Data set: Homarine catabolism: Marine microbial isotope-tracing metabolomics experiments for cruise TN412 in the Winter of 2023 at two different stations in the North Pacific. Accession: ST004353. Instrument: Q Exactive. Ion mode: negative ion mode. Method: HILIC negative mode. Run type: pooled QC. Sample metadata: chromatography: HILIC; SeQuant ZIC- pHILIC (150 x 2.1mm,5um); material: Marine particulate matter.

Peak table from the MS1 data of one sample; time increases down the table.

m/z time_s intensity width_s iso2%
771.744 66 5.1e4 7 -
112.984 67 4.0e4 32 -
61.005 68 6.5e4 9 -
61.986 69 4.3e4 8 -
368.384 69 4.1e4 16 -
117.928 69 3.7e4 12 -
148.025 70 4.3e4 27 -
107.035 71 5.7e4 12 -
91.029 71 4.4e4 12 -
417.976 71 3.3e4 12 -
250.037 73 5.4e4 27 -
139.937 73 3.6e4 9 -
165.040 74 7.8e4 10 -
101.980 74 6.1e4 49 -
256.236 75 1.5e5 107 -
738.758 76 6.3e4 22 -
312.915 77 4.7e4 17 -
129.055 77 3.6e4 11 -
99.019 78 3.8e4 10 -
84.950 78 3.5e4 7 -
61.002 79 1.8e5 14 -
238.128 79 4.5e4 8 -
96.008 79 4.4e4 16 -
85.028 80 1.7e5 30 -
61.036 80 7.2e4 8 -
401.370 80 6.6e4 9 -
685.776 80 6.2e4 20 -
100.039 81 3.9e4 11 -
103.998 82 2.8e4 5 -
365.061 83 8.6e4 9 -
301.048 84 2.0e5 7 -
206.046 85 9.4e4 48 -
311.169 85 4.5e4 14 -
157.012 85 3.9e4 8 -
227.030 85 3.3e4 8 -
287.033 86 1.2e5 6 -
315.064 86 1.1e5 10 -
78.918 86 4.2e4 15 -
112.985 86 3.8e4 17 -
165.040 86 2.5e4 5 -
387.170 88 8.9e4 8 -
221.154 88 6.1e4 23 -
163.061 88 5.5e4 8 -
353.011 88 5.2e4 5 -
445.212 88 4.0e4 8 -
236.105 88 2.7e4 7 -
61.027 89 8.0e4 14 -
237.036 89 1.5e5 7 -
309.171 90 1.3e5 12 -
103.998 90 4.1e4 8 -
157.086 90 3.9e4 10 -
241.145 91 5.2e4 5 -
135.970 92 5.7e4 33 -
227.202 92 5.0e4 40 -
214.080 93 2.0e5 209 -
141.001 93 1.2e5 35 -
401.088 93 9.8e4 9 -
61.005 93 7.3e4 24 -
203.013 93 6.7e4 5 -
212.877 93 5.3e4 24 -
80.916 93 5.2e4 13 -
283.630 93 5.0e4 9 -
143.070 93 4.4e4 10 -
329.128 94 1.2e5 7 -
211.277 94 6.0e4 31 -
87.008 94 4.0e4 22 -
185.154 95 8.2e4 11 -
283.638 95 6.3e4 107 -
295.907 95 4.5e4 5 -
118.992 96 1.9e5 5 -
114.935 96 1.1e5 7 -
78.918 96 4.5e4 11 -
187.133 96 4.1e4 21 -
227.092 97 5.5e4 6 -
250.037 97 5.4e4 14 -
685.776 97 4.6e4 8 -
96.976 97 3.6e4 16 -
91.029 98 1.0e5 10 -
148.112 98 6.5e4 22 -
165.040 98 6.0e4 9 -
213.150 98 4.0e4 10 -
253.145 98 2.8e4 4 -
288.998 99 8.2e4 5 -
225.113 99 6.5e4 7 -
173.005 99 5.4e4 8 -
111.019 99 5.2e4 40 -
311.169 99 3.6e4 6 -
377.983 100 6.0e4 30 -
99.019 100 3.3e4 8 -
173.118 100 1.2e5 6 -
212.132 100 5.6e4 223 -
313.145 102 6.7e4 10 -
211.134 102 6.2e4 9 -
100.039 102 3.8e4 8 -
199.043 103 1.2e5 6 -
579.811 103 4.1e4 12 -
82.960 103 3.5e4 8 -
89.042 104 1.1e5 9 -
199.097 104 9.0e4 6 -
221.082 104 4.7e4 12 -
281.249 104 2.5e4 13 -
401.871 105 3.8e4 6 -
153.091 105 3.7e4 12 -
177.091 106 1.8e5 6 -
119.049 106 5.3e4 13 -
80.916 106 4.7e4 6 -
199.134 106 3.4e4 6 -
148.025 106 3.0e4 6 -
271.086 107 7.2e4 6 -
173.023 107 6.8e4 5 -
206.950 107 5.4e4 17 -
99.044 107 3.2e4 18 -
74.024 108 2.9e4 5 -
179.034 109 9.8e4 7 -
61.986 109 6.1e4 45 -
89.023 109 6.1e4 25 -
160.084 109 4.9e4 7 -
170.996 109 4.6e4 69 -
103.998 109 4.4e4 8 -
101.980 109 3.7e4 8 -
185.118 110 5.2e4 16 -
223.097 110 3.3e4 6 -
107.049 110 3.1e4 9 -
96.008 110 3.0e4 7 -
157.011 111 3.9e4 19 -
216.965 111 6.4e4 7 -
197.081 114 1.3e5 7 -
159.007 114 8.2e4 10 -
165.019 114 7.2e4 7 -
665.780 115 4.6e4 17 -
375.167 115 4.3e4 8 -
143.070 115 3.1e4 13 -
180.840 116 1.7e5 8 -
604.852 116 1.0e5 6 -
61.027 116 9.0e4 32 -
473.283 116 6.3e4 56 -
185.081 116 4.6e4 7 -
291.160 116 4.4e4 9 -
95.975 116 3.5e4 14 -
390.848 117 1.6e5 6 -
383.881 117 1.4e5 5 -
381.882 117 1.4e5 5 -
61.036 117 1.2e5 12 -
141.001 117 1.1e5 37 -
135.044 117 1.1e5 8 -
178.839 117 9.0e4 9 -
151.039 117 8.1e4 6 -
91.029 117 7.4e4 12 -
394.844 117 5.0e4 5 -
227.015 117 4.6e4 12 -
115.003 117 4.3e4 19 -
83.024 118 1.9e5 9 -
606.851 118 1.0e5 5 -
320.717 118 7.4e4 4 -
82.040 118 4.8e4 6 -
107.035 119 7.6e4 11 -
109.040 119 7.3e4 6 -
167.877 119 7.2e4 7 -
329.125 120 5.4e4 9 -
221.154 120 4.1e4 28 -
311.169 120 3.9e4 40 -
145.086 122 1.3e5 5 -
112.985 123 1.2e5 6 -
213.964 123 7.2e4 7 -
111.019 123 6.4e4 19 -
183.102 123 5.3e4 7 -
173.118 123 4.5e4 7 -
453.851 123 3.1e4 10 -
155.071 123 2.9e4 6 -
171.102 124 1.6e5 20 -
114.935 124 9.3e4 29 -
199.170 124 6.0e4 41 -
222.970 124 3.2e4 6 -
227.202 124 3.0e4 10 -
239.140 124 9.1e4 39 -
95.979 124 6.2e4 30 -
227.010 125 2.7e4 4 -
146.024 126 5.6e4 49 -
227.092 127 1.2e5 9 -
239.113 127 3.0e4 7 -
193.108 128 9.7e4 7 -
105.055 128 8.6e4 7 -
179.034 128 5.0e4 5 -
401.871 128 4.3e4 9 -
224.985 129 1.8e5 5 -
61.010 129 4.5e4 15 -
235.121 130 1.1e5 17 -
199.007 131 1.7e5 5 -
179.038 131 1.5e5 5 -
300.182 131 1.2e5 7 -
154.087 131 1.0e5 15 -
114.935 131 8.6e4 14 -
228.160 131 7.4e4 7 -
151.039 131 5.7e4 30 -
255.087 131 4.7e4 4 -
72.992 131 4.0e4 17 -
137.023 132 1.4e5 5 -
138.019 132 1.0e5 8 -
187.133 132 4.6e4 6 -
129.055 133 1.1e5 7 -
